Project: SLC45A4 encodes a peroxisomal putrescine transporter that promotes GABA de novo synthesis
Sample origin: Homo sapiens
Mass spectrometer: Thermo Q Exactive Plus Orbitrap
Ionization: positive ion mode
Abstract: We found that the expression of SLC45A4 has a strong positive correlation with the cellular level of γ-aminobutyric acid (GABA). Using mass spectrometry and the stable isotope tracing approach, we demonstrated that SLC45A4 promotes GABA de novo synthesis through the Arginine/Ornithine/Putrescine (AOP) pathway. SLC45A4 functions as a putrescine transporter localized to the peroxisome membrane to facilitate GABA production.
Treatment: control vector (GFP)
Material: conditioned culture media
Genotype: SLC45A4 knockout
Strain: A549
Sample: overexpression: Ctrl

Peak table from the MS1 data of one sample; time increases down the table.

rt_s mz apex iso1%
1075 261.110 1.8e5 -
1075 365.136 1.4e5 -
1075 406.280 1.1e5 -
1075 237.144 8.8e4 -
1075 413.266 8.5e4 -
1075 370.244 5.7e4 -
1075 227.175 4.9e4 -
1075 449.337 4.2e4 -
1075 109.076 4.1e4 -
1076 170.118 1.8e5 -
1076 234.134 1.7e5 -
1076 337.105 1.5e5 -
1076 392.264 9.2e4 -
1076 399.178 4.7e4 -
1076 142.123 4.0e4 -
1076 212.164 1.0e5 -
1076 214.144 7.3e4 -
1076 150.091 5.3e4 -
1076 238.092 4.1e4 -
1076 284.185 4.0e4 -
1076 311.206 1.4e5 -
1076 123.100 1.3e5 -
1077 384.326 6.5e4 -
1077 414.270 5.9e4 -
1077 196.133 5.1e4 -
1077 212.128 3.9e4 -
1077 198.149 9.2e4 -
1077 151.087 6.2e4 -
1077 222.149 5.0e4 -
1077 191.092 4.0e4 -
1078 169.127 1.1e5 -
1078 180.102 8.5e4 -
1078 278.212 6.0e4 -
1078 142.086 4.1e4 -
1078 182.154 3.8e4 -
1079 108.081 4.5e4 -
1079 376.211 4.1e4 -
1079 123.092 4.6e4 -
1080 441.298 1.7e5 29
1080 233.079 7.7e4 -
1080 477.369 6.8e4 -
1080 493.350 4.8e4 -
1080 195.186 4.4e4 -
1080 194.139 4.5e4 -
1080 209.173 4.3e4 -
1081 244.227 5.8e4 -
1081 240.884 4.9e4 -
1081 253.044 4.4e4 -
1081 416.249 3.9e4 -
1083 112.112 4.5e4 -
1083 552.197 3.8e4 -
1083 284.331 4.2e4 -
1084 162.091 4.5e4 -
1084 107.967 4.4e4 -
1084 139.095 4.4e4 -
1084 141.091 3.8e4 -
1084 174.149 5.4e4 -
1084 425.363 4.0e4 -
1084 267.144 3.8e4 -
1085 447.347 1.9e5 32
1085 244.264 9.3e4 -
1085 469.329 6.2e4 -
1086 376.211 3.8e4 -
1087 200.201 6.8e4 -
1087 276.196 3.8e4 -
1087 200.237 3.7e4 -
1088 156.138 1.5e5 -
1088 430.265 4.3e4 -
1088 154.123 6.9e4 -
1091 130.123 4.2e4 -
1092 219.174 5.9e4 -
1092 163.983 5.0e4 -
1092 214.253 4.5e4 -
1092 172.170 4.1e4 -
1095 384.208 2.0e5 -
1095 368.425 6.9e4 -
1096 226.165 3.9e4 -
1097 269.979 4.3e4 -
1099 610.185 6.4e4 57
1101 721.507 1.4e5 53
1102 663.453 1.4e5 47
1102 299.110 9.4e4 -
1106 390.046 3.9e4 -
1107 684.203 1.3e5 63
1107 144.138 3.9e4 -
1111 624.236 4.9e4 -
1112 205.147 3.9e4 -
1115 202.180 1.7e5 -
1116 759.222 1.2e5 71
1116 628.375 7.1e4 -
1118 721.506 5.3e4 -
1119 250.180 3.8e4 -
1120 758.222 1.7e5 -
1120 761.220 5.3e4 -
1120 257.190 4.2e4 -
1124 699.256 9.9e4 -
1124 700.254 7.3e4 -
1125 151.123 4.0e4 -
1127 698.255 1.4e5 -
1127 240.087 7.7e4 -
